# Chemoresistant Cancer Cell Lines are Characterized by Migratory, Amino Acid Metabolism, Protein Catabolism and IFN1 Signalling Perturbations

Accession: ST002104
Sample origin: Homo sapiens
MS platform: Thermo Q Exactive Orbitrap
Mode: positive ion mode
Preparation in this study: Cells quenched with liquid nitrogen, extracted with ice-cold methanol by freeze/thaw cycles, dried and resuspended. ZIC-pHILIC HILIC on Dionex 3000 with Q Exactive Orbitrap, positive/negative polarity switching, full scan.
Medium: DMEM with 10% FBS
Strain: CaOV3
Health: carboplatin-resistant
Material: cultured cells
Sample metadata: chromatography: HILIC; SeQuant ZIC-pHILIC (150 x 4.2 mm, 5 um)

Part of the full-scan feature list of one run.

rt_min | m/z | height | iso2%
7.86 | 144.102 | 1.7e6 | -
7.86 | 232.102 | 1.6e6 | -
7.86 | 399.127 | 1.3e6 | -
7.89 | 701.492 | 1.8e6 | -
7.90 | 85.026 | 2.3e6 | -
7.90 | 324.826 | 1.3e6 | -
7.92 | 102.092 | 2.2e6 | -
7.92 | 233.952 | 1.2e6 | -
7.92 | 684.489 | 1.1e6 | -
7.93 | 102.055 | 3.6e6 | -
7.93 | 787.602 | 1.3e6 | -
7.95 | 230.376 | 1.4e6 | -
7.96 | 233.927 | 1.1e6 | -
7.98 | 102.055 | 4.4e6 | -
7.98 | 113.071 | 3.4e6 | -
7.98 | 284.295 | 1.7e6 | -
7.98 | 190.108 | 1.4e6 | -
7.98 | 416.779 | 1.4e6 | -
7.99 | 322.867 | 9.3e5 | -
8.01 | 172.116 | 9.0e5 | -
8.02 | 373.233 | 3.5e6 | -
8.04 | 222.124 | 3.1e6 | -
8.04 | 331.255 | 1.0e6 | -
8.05 | 312.131 | 2.7e6 | -
8.05 | 189.124 | 9.0e5 | -
8.07 | 151.062 | 2.4e6 | -
8.07 | 158.081 | 1.9e6 | -
8.07 | 144.973 | 1.5e6 | -
8.08 | 136.076 | 9.4e5 | -
8.11 | 220.159 | 1.0e6 | -
8.11 | 220.089 | 1.0e6 | -
8.13 | 241.093 | 5.2e6 | -
8.13 | 254.102 | 5.0e6 | -
8.13 | 410.139 | 1.6e6 | -
8.13 | 90.055 | 1.5e6 | -
8.13 | 162.055 | 1.2e6 | -
8.13 | 263.085 | 1.0e6 | -
8.13 | 733.556 | 9.0e5 | -
8.18 | 490.176 | 9.9e5 | -
8.19 | 206.082 | 3.7e6 | -
8.19 | 144.993 | 2.4e6 | -
8.19 | 220.153 | 1.1e6 | -
8.21 | 341.764 | 2.1e6 | -
8.21 | 304.300 | 9.6e5 | -
8.22 | 285.817 | 1.6e6 | -
8.22 | 374.749 | 9.8e5 | -
8.24 | 95.061 | 1.6e6 | -
8.24 | 146.991 | 1.0e6 | -
8.24 | 413.289 | 9.3e5 | -
8.25 | 400.244 | 1.2e6 | -
8.25 | 595.641 | 1.0e6 | -
8.25 | 412.783 | 9.6e5 | -
8.27 | 234.919 | 5.4e6 | -
8.27 | 228.087 | 2.6e6 | -
8.27 | 144.937 | 1.0e6 | -
8.28 | 236.917 | 4.8e6 | -
8.28 | 90.055 | 1.9e6 | -
8.28 | 160.097 | 1.8e6 | -
8.28 | 149.023 | 9.5e5 | -
8.30 | 203.103 | 1.2e6 | -
8.33 | 145.002 | 1.6e6 | -
8.33 | 146.968 | 1.0e6 | -
8.37 | 228.269 | 5.0e6 | -
8.37 | 220.083 | 5.0e6 | -
8.37 | 207.113 | 4.0e6 | -
8.37 | 113.035 | 1.8e6 | -
8.37 | 120.102 | 8.7e5 | -
8.39 | 112.087 | 4.1e6 | -
8.39 | 144.994 | 2.8e6 | -
8.39 | 141.114 | 2.4e6 | -
8.39 | 90.055 | 1.8e6 | -
8.39 | 327.847 | 1.8e6 | -
8.39 | 146.993 | 1.3e6 | -
8.40 | 197.129 | 2.8e6 | -
8.42 | 150.113 | 2.0e6 | -
8.42 | 372.751 | 1.1e6 | -
8.42 | 145.030 | 8.8e5 | -
8.43 | 293.113 | 1.8e6 | -
8.43 | 144.963 | 1.6e6 | -
8.45 | 328.842 | 3.8e6 | -
8.45 | 222.088 | 8.9e5 | -
8.46 | 281.820 | 3.0e6 | -
8.48 | 194.886 | 5.5e6 | -
8.48 | 145.005 | 1.1e6 | -
8.48 | 600.405 | 8.9e5 | -
8.49 | 176.038 | 4.1e6 | -
8.49 | 251.078 | 3.9e6 | -
8.49 | 162.076 | 3.0e6 | -
8.49 | 288.253 | 1.8e6 | -
8.49 | 227.677 | 1.4e6 | -
8.51 | 267.174 | 1.4e6 | -
8.52 | 244.097 | 3.1e6 | -
8.52 | 440.149 | 1.7e6 | -
8.52 | 137.046 | 1.3e6 | -
8.52 | 239.141 | 1.2e6 | -
8.52 | 316.137 | 1.0e6 | -
8.54 | 463.209 | 4.2e6 | -
8.54 | 324.092 | 2.9e6 | -
8.54 | 453.188 | 2.5e6 | -
8.54 | 191.049 | 2.1e6 | -
